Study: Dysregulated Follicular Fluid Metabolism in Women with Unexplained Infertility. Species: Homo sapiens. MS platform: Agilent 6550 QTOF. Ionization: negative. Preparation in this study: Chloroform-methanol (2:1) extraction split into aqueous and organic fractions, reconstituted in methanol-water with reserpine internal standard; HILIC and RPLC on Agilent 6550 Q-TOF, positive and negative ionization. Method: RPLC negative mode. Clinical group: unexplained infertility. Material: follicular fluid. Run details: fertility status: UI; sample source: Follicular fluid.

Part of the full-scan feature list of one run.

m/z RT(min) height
347.2058 7.39 1.0e3
474.0026 7.39 8.7e2
363.9974 7.39 8.7e2
508.0251 7.39 7.2e2
427.2092 7.42 4.4e3
348.9866 7.42 4.1e3
328.9831 7.42 3.6e3
298.9882 7.42 3.2e3
218.9842 7.42 2.2e3
132.8821 7.42 1.8e3
583.2477 7.42 1.8e3
557.3132 7.42 1.4e3
176.9927 7.42 1.3e3
208.9807 7.42 1.3e3
207.0015 7.42 1.1e3
506.0047 7.42 1.1e3
479.3303 7.42 1.1e3
957.4988 7.45 3.5e3
477.0013 7.45 2.9e3
258.9898 7.45 1.9e3
345.1952 7.45 1.9e3
198.9905 7.45 1.7e3
256.9836 7.45 1.6e3
473.2943 7.45 1.2e3
337.2320 7.51 5.1e3
496.2971 7.51 5.0e3
392.9859 7.51 3.8e3
382.9931 7.51 3.4e3
326.9874 7.51 2.7e3
524.9953 7.51 2.7e3
292.9830 7.51 2.7e3
344.9871 7.51 2.5e3
591.3060 7.51 1.3e3
118.0264 7.51 1.2e3
558.1980 7.51 1.1e3
549.2850 7.51 1.1e3
374.9866 7.57 4.8e3
723.3928 7.57 4.4e3
304.9824 7.57 4.1e3
470.9957 7.57 3.6e3
447.3013 7.57 3.5e3
376.9875 7.57 3.4e3
330.9867 7.57 3.3e3
488.9977 7.57 3.2e3
314.9841 7.57 3.0e3
300.9901 7.57 2.5e3
310.9876 7.57 2.5e3
553.0050 7.57 2.5e3
244.9835 7.57 2.2e3
573.0104 7.57 1.8e3
142.9891 7.57 1.7e3
267.1906 7.57 1.4e3
200.9948 7.57 1.2e3
657.0125 7.57 1.0e3
158.9829 7.57 9.6e2
472.9946 7.62 4.9e3
354.9843 7.62 4.5e3
386.9869 7.62 4.5e3
440.9919 7.62 4.4e3
556.3116 7.62 4.1e3
501.0032 7.62 3.5e3
469.0037 7.62 3.5e3
429.2556 7.62 3.2e3
346.9894 7.62 3.1e3
399.2824 7.62 3.1e3
465.2603 7.62 2.4e3
182.9837 7.62 1.8e3
564.2165 7.62 1.5e3
271.8296 7.62 1.4e3
539.2316 7.62 1.2e3
604.2446 7.62 1.1e3
624.3266 7.62 1.0e3
380.9872 7.67 5.0e3
400.9915 7.67 4.8e3
487.0027 7.67 4.2e3
417.2919 7.67 3.9e3
366.9851 7.67 3.9e3
493.0011 7.67 3.2e3
231.8739 7.67 3.2e3
329.2059 7.67 2.8e3
317.2057 7.67 2.7e3
343.2175 7.67 1.7e3
162.0156 7.67 1.2e3
557.3078 7.67 1.2e3
208.9982 7.67 1.1e3
455.1564 7.67 1.0e3
432.9928 7.75 4.3e3
406.9887 7.75 4.3e3
315.2471 7.75 3.2e3
361.2312 7.75 3.2e3
402.9880 7.75 3.2e3
364.9870 7.75 2.9e3
243.1907 7.75 1.6e3
210.9938 7.75 1.5e3
166.9201 7.75 1.3e3
425.2395 7.75 9.1e2
355.2894 7.75 7.6e2
458.9904 7.80 4.2e3
404.9911 7.80 3.7e3
413.2621 7.80 2.8e3
